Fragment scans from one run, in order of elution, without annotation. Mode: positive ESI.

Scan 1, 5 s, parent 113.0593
peak_mz        Abundance (%)
56.9612        39
95.9172        100

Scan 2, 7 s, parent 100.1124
peak_mz        Abundance (%)
53.0387        1
55.0543        100
55.0845        4
83.0826        99

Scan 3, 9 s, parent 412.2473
peak_mz        Abundance (%)
100.1112       100
231.9279       10
325.2730       46
351.8642       48

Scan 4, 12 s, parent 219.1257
peak_mz        Abundance (%)
54.9840        4
98.9710        100
158.9890       24
159.0251       85

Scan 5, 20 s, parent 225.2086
peak_mz        Abundance (%)
65.0447        32
88.1165        62
98.9783        13
102.1258       100
102.1362       40
166.1221       17
193.0770       37
225.2114       99

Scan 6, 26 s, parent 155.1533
peak_mz        Abundance (%)
54.9389        3
55.0614        3
73.0779        19
113.9486       17
155.1552       100

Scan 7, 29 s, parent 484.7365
peak_mz        Abundance (%)
81.0735        100
97.0778        27
100.1106       97
133.0866       64

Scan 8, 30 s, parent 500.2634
peak_mz        Abundance (%)
114.0897       9
387.1790       42
483.3511       73
500.2603       100

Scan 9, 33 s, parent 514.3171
peak_mz        Abundance (%)
83.0871        1
100.1138       10
119.0875       5
281.1464       1
295.1105       1
397.2003       1
415.2141       15
512.6824       1
514.3162       100

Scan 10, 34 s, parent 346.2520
peak_mz        Abundance (%)
98.9848        56
174.9905       34
175.0110       2
176.9949       11
251.0019       18
253.0004       39
329.0070       100
346.2485       9

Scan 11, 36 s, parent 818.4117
peak_mz        Abundance (%)
105.0665       2
119.0844       8
135.0805       2
387.1728       20
387.1956       16
404.2054       26
415.2139       100
432.2397       96
818.4205       91

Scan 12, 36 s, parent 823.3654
peak_mz        Abundance (%)
409.1642       29
409.1884       3
437.1942       100
823.3727       22

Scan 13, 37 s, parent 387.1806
peak_mz        Abundance (%)
105.0708       41
121.0670       28
267.1160       28
281.1135       3
369.1678       7
387.1849       100

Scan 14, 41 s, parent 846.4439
peak_mz        Abundance (%)
119.0863       9
135.0828       5
281.1329       10
415.2127       100
432.2421       89
846.4481       83

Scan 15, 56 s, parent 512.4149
peak_mz        Abundance (%)
133.0881       9
327.2035       33
512.4092       100

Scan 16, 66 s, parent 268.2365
peak_mz        Abundance (%)
98.9881        4
143.1570       26
152.1068       38
268.2401       100

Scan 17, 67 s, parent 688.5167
peak_mz        Abundance (%)
89.0590        3
133.0807       6
503.2957       11
688.5214       100

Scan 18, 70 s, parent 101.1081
peak_mz        Abundance (%)
55.0580        11
56.0654        5
59.0621        33
84.0900        17
101.1098       100

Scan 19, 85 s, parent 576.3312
peak_mz        Abundance (%)
88.1134        12
432.9429       6
475.0369       6
496.4293       5
576.3282       100

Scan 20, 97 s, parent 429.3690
peak_mz        Abundance (%)
100.1135       27
100.1258       6
102.1349       4
369.0517       4
369.0843       11
429.3712       100

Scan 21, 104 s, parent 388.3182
peak_mz        Abundance (%)
59.0601        9
59.0683        2
129.0571       9
241.1781       5
259.1901       2
328.0763       16
371.3184       25
371.3367       6
388.3148       100

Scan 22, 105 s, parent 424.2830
peak_mz        Abundance (%)
133.0899       13
155.0086       14
215.9986       7
239.1511       36
253.2581       12
259.9131       6
285.8250       6
325.2829       9
339.0092       2
407.2556       100
407.3396       63
424.2858       70

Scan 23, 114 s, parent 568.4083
peak_mz        Abundance (%)
104.1088       2
184.0730       10
492.3441       6
510.3557       100
568.4080       18

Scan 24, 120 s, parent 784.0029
peak_mz        Abundance (%)
104.1061       2
529.3244       11
783.9991       100

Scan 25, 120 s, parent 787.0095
peak_mz        Abundance (%)
104.1046       2
473.2685       9
532.3370       100
787.0139       44

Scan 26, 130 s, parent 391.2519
peak_mz        Abundance (%)
113.1337       6
149.0234       100
167.0005       4
167.0326       24
279.1622       25

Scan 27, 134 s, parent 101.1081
peak_mz        Abundance (%)
55.0570        4
55.0650        2
56.0609        23
59.0647        19
83.0864        1
84.0889        17
84.0959        13
101.1114       100

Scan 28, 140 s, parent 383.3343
peak_mz        Abundance (%)
88.1133        14
112.9313       28
130.9332       15
172.9810       17
174.9253       10
218.9477       19
256.1584       12
256.9682       18
257.0141       6
279.0716       31
282.1772       6
322.9890       100

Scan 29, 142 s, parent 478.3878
peak_mz        Abundance (%)
88.1135        20
88.1212        3
478.3839       100

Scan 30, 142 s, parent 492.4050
peak_mz        Abundance (%)
86.0985        9
88.1159        6
102.1323       34
163.0162       17
181.0209       4
251.0470       11
307.0998       29
363.1758       100
419.2354       27
475.2991       96
492.3981       83

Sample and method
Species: Rattus norvegicus
Sample: material: lipid standards; run type: standard; method: positive mode
Title: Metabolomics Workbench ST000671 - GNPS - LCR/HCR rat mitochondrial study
